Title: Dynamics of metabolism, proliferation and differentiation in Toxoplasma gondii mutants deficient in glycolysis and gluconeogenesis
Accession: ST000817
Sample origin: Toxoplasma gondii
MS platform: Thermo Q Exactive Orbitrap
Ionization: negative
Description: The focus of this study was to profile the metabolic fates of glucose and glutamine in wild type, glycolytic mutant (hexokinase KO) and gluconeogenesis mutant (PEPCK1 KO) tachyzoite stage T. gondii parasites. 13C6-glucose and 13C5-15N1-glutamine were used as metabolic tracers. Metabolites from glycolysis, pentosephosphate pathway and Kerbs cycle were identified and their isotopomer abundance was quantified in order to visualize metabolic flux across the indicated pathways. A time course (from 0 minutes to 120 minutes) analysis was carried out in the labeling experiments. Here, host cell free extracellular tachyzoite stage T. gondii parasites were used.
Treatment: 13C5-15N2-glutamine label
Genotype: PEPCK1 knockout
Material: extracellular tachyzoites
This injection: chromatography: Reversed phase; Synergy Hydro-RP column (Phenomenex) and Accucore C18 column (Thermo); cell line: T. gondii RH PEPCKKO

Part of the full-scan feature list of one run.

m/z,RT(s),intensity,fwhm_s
168.835,56,1.3e6,2
257.819,56,8.6e5,2
255.822,56,8.6e5,2
205.839,56,6.7e5,2
207.836,56,6.3e5,2
197.807,56,4.8e5,2
170.832,56,1.8e6,2
148.949,56,1.2e6,3
215.868,57,7.0e5,3
217.865,57,4.8e5,2
128.877,57,4.6e5,2
174.955,57,9.7e6,5
402.917,57,1.6e6,2
304.915,57,1.5e6,3
418.895,57,1.0e6,2
278.908,57,8.0e5,3
386.939,57,6.6e5,2
262.930,57,1.3e6,2
532.875,57,4.2e5,2
272.959,57,8.2e6,2
288.936,57,5.2e6,2
470.904,57,7.5e5,2
126.880,57,7.3e5,3
486.882,57,6.7e5,2
158.977,58,1.3e7,4
356.924,58,1.9e6,2
130.982,58,1.7e6,3
159.978,58,1.4e6,4
340.946,58,1.1e6,2
372.902,58,6.8e5,3
178.977,58,6.2e5,1
554.869,58,5.3e5,1
206.972,58,5.3e5,2
146.960,58,4.8e5,4
538.892,58,4.3e5,2
175.958,58,3.6e5,4
424.911,58,1.2e6,2
226.965,58,6.5e6,2
408.934,58,1.1e6,1
492.899,58,8.5e5,2
560.886,58,6.7e5,2
476.921,58,5.6e5,2
440.889,58,5.5e5,2
508.876,58,4.4e5,1
544.909,58,4.1e5,1
362.941,58,4.6e6,2
294.953,58,4.1e6,2
242.943,58,2.4e6,3
378.918,58,2.0e6,2
310.931,58,1.8e6,2
430.928,58,1.4e6,2
419.059,58,5.2e5,2
628.873,58,4.3e5,1
606.075,58,3.8e5,2
446.905,59,1.4e6,2
173.103,59,1.3e6,7
514.893,59,1.1e6,2
498.916,59,9.7e5,2
241.091,59,8.8e5,2
582.880,59,7.9e5,2
566.903,59,6.7e5,2
555.034,59,5.4e5,2
487.047,59,5.0e5,2
650.867,59,4.8e5,2
309.079,59,4.5e5,2
435.037,59,4.2e5,2
503.026,59,3.8e5,2
112.984,59,1.5e7,3
248.960,59,6.8e6,2
316.948,59,6.2e6,2
180.972,59,3.9e6,2
441.054,59,3.8e6,2
384.935,59,3.7e6,2
452.923,59,2.6e6,1
509.041,59,2.3e6,2
520.910,59,1.8e6,1
577.029,59,1.4e6,2
588.898,59,1.2e6,1
645.016,59,1.0e6,2
332.922,59,8.7e5,2
400.909,59,8.3e5,2
468.897,59,8.1e5,2
713.004,59,7.6e5,1
536.885,59,6.3e5,2
457.028,59,6.1e5,2
604.872,59,6.0e5,1
525.015,59,5.7e5,2
656.885,59,5.7e5,1
264.934,59,5.3e5,2
780.991,59,4.9e5,1
593.002,59,4.5e5,2
571.013,59,4.3e5,2
672.859,59,3.6e5,1
373.066,59,5.6e6,4
128.958,59,3.8e5,5
442.894,60,6.1e5,2
104.953,60,5.2e5,1
510.882,60,5.1e5,2
306.919,60,2.0e6,2
374.906,60,9.8e5,2
499.013,60,9.7e5,2
567.000,60,5.6e5,2
352.912,60,3.8e5,3
102.956,61,3.8e6,5
363.038,61,3.1e6,6
238.931,61,2.5e6,2
296.890,61,1.8e6,3
431.025,61,1.7e6,2
170.943,61,1.5e6,3
298.887,61,1.2e6,3
148.949,61,9.6e5,2
364.878,61,8.5e5,2
488.984,61,8.3e5,2
240.928,61,8.1e5,2
164.956,61,8.0e5,2
164.926,61,7.1e5,2
216.937,61,6.4e5,2
490.981,61,5.6e5,2
555.131,61,5.6e5,9
556.971,61,5.6e5,2
366.875,61,5.4e5,2
432.865,61,5.1e5,2
446.999,61,4.8e5,3
322.893,61,4.6e5,2
254.905,61,4.4e5,2
172.940,61,4.3e5,4
312.864,61,4.2e5,3
424.834,61,3.7e5,2
104.953,61,1.6e6,5
228.902,61,1.4e6,4
422.993,61,9.9e5,9
356.846,61,6.3e5,3
305.079,61,3.5e7,5
321.053,61,3.1e6,3
420.996,61,1.5e6,9
286.861,61,1.3e6,4
288.858,61,1.2e6,4
633.147,61,9.9e5,4
218.873,61,7.7e5,6
354.849,61,7.0e5,3
389.040,61,7.0e5,4
480.952,61,6.8e5,7
280.827,61,6.1e5,6
566.163,61,5.3e5,2
346.817,61,5.2e5,5
379.012,61,5.2e5,5
436.970,61,5.0e5,4
649.122,61,5.0e5,2
307.083,61,4.6e5,4
288.048,61,4.5e5,4
162.911,61,4.5e5,5
344.820,61,4.5e5,4
302.835,61,4.4e5,4
538.911,61,4.3e5,6
548.940,61,4.2e5,4
414.805,61,3.8e5,3
546.943,61,3.8e5,4
237.091,62,1.2e8,6
497.173,62,1.8e7,3
513.146,62,4.6e6,2
306.082,62,3.5e6,5
565.160,62,2.6e6,3
307.075,62,1.6e6,5
230.900,62,9.8e5,4
581.134,62,9.4e5,2
220.871,62,9.1e5,5
757.253,62,6.6e5,2
242.028,62,5.8e5,3
304.832,62,5.4e5,4
480.141,62,5.4e5,2
278.019,62,4.9e5,8
773.227,62,4.8e5,2
108.901,62,4.2e5,10
428.127,62,3.8e5,2
825.241,62,3.7e5,2
278.830,62,1.3e6,9
276.833,62,1.0e6,9
160.914,62,5.8e5,5
118.930,62,3.9e5,5
220.060,63,2.8e6,4
186.037,63,1.5e6,3
311.024,63,1.2e6,7
478.955,63,6.6e5,7
238.089,63,6.3e5,6
294.804,63,5.6e5,5
290.856,63,4.5e5,5
412.153,63,2.9e6,4
378.132,63,2.4e6,3
118.050,63,1.2e6,4
220.047,63,7.9e5,4
212.028,63,6.8e5,8
266.088,63,5.8e5,3
174.040,63,5.6e5,10
371.125,63,5.4e5,2
434.122,63,3.8e5,9
370.980,63,4.1e5,9
292.807,63,4.0e5,5
210.031,64,1.9e6,8
284.775,64,4.7e5,10
428.938,64,4.7e5,9
281.098,64,4.6e5,2
410.967,64,1.0e6,10
152.882,64,7.4e5,11
286.772,64,3.8e5,10
247.974,64,3.7e5,7
353.009,65,1.9e6,11
233.997,65,5.9e5,7
368.983,65,4.9e5,11
210.842,65,4.5e5,10
134.061,65,3.9e5,10
152.071,65,1.6e7,10
295.050,65,1.5e7,11
195.050,65,3.4e6,4
154.061,65,2.1e6,6
458.182,65,1.8e6,2
232.000,65,1.8e6,9
268.801,65,1.3e6,10
151.068,65,8.9e5,9
266.804,65,7.7e5,10
322.069,65,7.2e5,2
289.959,65,6.5e5,8
139.983,65,6.0e5,1
468.926,65,5.7e5,9
215.032,65,5.2e5,4
308.099,65,4.9e5,3
486.897,65,4.6e5,10
291.956,65,4.5e5,8
426.941,65,4.1e5,9
208.845,65,3.8e5,10
256.059,65,5.0e6,3
134.046,65,1.3e6,2
414.961,65,4.4e5,7
470.923,66,8.0e5,9
151.062,66,8.0e5,8
188.049,66,7.7e5,6
267.990,66,7.1e5,10
260.089,66,4.4e5,3
147.042,66,4.1e5,9
152.059,66,1.8e7,9
137.039,66,4.8e6,9
210.018,66,3.0e6,8
201.087,66,2.6e6,2
269.054,66,1.0e6,2
171.076,66,9.7e5,2
212.015,66,9.4e5,9
471.177,66,9.0e5,2
185.092,66,7.8e5,2
133.026,66,7.6e5,7
194.999,66,6.3e5,10
291.037,66,6.2e5,3
475.191,66,5.7e5,9
481.161,66,5.2e5,2
504.189,66,5.1e5,2
135.033,66,4.6e5,9
243.062,66,4.5e5,3
269.987,66,4.5e5,10
199.969,66,4.4e5,9
472.920,66,4.4e5,8
441.166,66,4.4e5,2
613.090,66,3.9e5,9
192.033,66,3.8e5,1
216.981,66,3.7e5,9
233.078,66,2.3e7,2
261.073,66,1.1e7,3
302.066,66,7.9e6,2
203.067,66,7.5e6,2
279.039,66,3.1e6,3
274.105,66,2.2e6,3
173.056,66,2.0e6,3
211.108,66,1.7e6,7
243.098,66,1.3e6,3
146.045,66,1.1e6,4
239.044,66,1.0e6,2
151.055,66,9.5e5,8
215.103,66,9.3e5,2
304.115,66,9.3e5,3
163.023,66,7.4e5,2
299.079,66,5.3e5,2
485.193,66,5.0e5,3
334.126,66,4.3e5,3
290.099,66,3.9e5,2
244.094,66,3.7e5,3
137.026,67,2.1e7,4
247.093,67,1.3e7,3
275.089,67,5.0e6,7
133.013,67,4.2e6,4
150.030,67,2.0e6,7
231.062,67,1.9e6,6
135.020,67,1.5e6,3
229.083,67,1.4e6,3
136.023,67,9.4e5,2
119.016,67,9.1e5,10
150.885,67,7.8e5,10
258.109,67,6.6e5,8
310.081,67,5.6e5,4
354.107,67,5.0e5,7
340.092,67,4.0e5,3
287.041,67,3.9e5,3
241.041,67,3.9e5,2
190.046,67,3.7e5,5
283.070,67,3.6e5,4
319.031,67,6.1e5,7
182.045,67,9.6e5,3
455.182,67,4.4e5,4
217.082,68,1.1e7,7
187.072,68,2.2e6,7
318.131,68,8.8e5,5
136.023,68,6.7e5,4
205.839,68,9.8e5,6
207.836,68,9.4e5,6
270.798,68,7.7e5,10
134.048,69,3.2e7,7
245.078,69,9.3e6,8
197.807,69,4.3e6,5
199.804,69,2.0e6,5
188.056,69,7.3e5,7
135.970,69,5.0e5,8
231.098,69,6.1e6,6
195.810,69,3.5e6,5
133.045,69,1.7e6,3
253.059,69,1.3e6,6
147.029,69,1.0e6,6
170.025,69,6.1e5,5
296.888,69,6.0e5,5
288.120,69,5.9e5,8
152.046,69,5.3e5,7
201.801,69,4.8e5,5
255.057,69,3.9e5,6
156.924,69,5.2e5,18
294.891,70,6.0e5,5
259.093,70,4.4e6,7
192.007,70,2.2e6,7
246.081,70,9.6e5,8
357.050,70,9.4e5,14
212.886,70,4.9e5,11
195.032,70,4.4e5,9
303.037,70,4.4e5,6
128.034,70,4.3e6,7
154.927,70,1.6e6,20
360.141,70,6.4e5,6
232.102,70,6.2e5,6
415.010,70,5.4e5,10
194.004,71,7.1e5,7
187.041,71,5.6e5,2
202.036,71,5.3e5,6
132.867,71,1.2e6,3
260.097,71,5.1e5,5
267.075,71,4.3e5,5
119.025,72,9.9e5,2
335.068,73,8.8e5,18
201.057,73,4.8e5,2
119.025,73,1.9e6,3
277.060,73,1.7e6,4
338.113,73,1.5e6,4
330.131,73,9.2e5,8
371.157,73,7.3e5,5
279.057,73,6.4e5,4
249.055,73,5.9e5,4
200.973,73,5.0e5,5
118.021,73,5.0e5,4
340.109,73,4.5e5,5
240.991,74,3.6e5,4
129.018,74,4.5e5,11
121.032,74,3.0e7,4
117.018,74,4.7e6,4
254.080,74,4.3e6,3
245.114,74,2.2e6,4
225.088,74,2.2e6,3
302.136,74,1.8e6,5
314.136,74,1.8e6,4
178.990,74,1.6e6,4
304.097,74,1.5e6,4
344.146,74,1.4e6,4
281.105,74,1.4e6,2
120.028,74,1.3e6,4
401.168,74,1.2e6,3
318.113,74,1.2e6,5
354.090,74,7.5e5,3
328.151,74,6.7e5,3
180.988,74,5.6e5,4
357.089,74,5.6e5,3
332.146,74,5.3e5,3
298.141,74,5.3e5,4
358.162,74,4.3e5,3
276.062,74,4.2e5,3
130.086,74,3.9e5,8
374.157,74,3.7e5,3
218.103,75,1.8e7,4
227.140,75,9.4e5,4
342.167,75,7.2e5,4
213.124,75,4.5e5,4
316.151,75,4.0e5,4
281.091,75,4.0e5,4
382.139,75,3.6e5,3
346.162,75,5.0e5,3
305.081,76,3.3e6,7
145.049,77,4.9e5,18
128.034,77,1.1e6,7
306.085,77,3.9e5,6
160.841,78,1.8e7,18
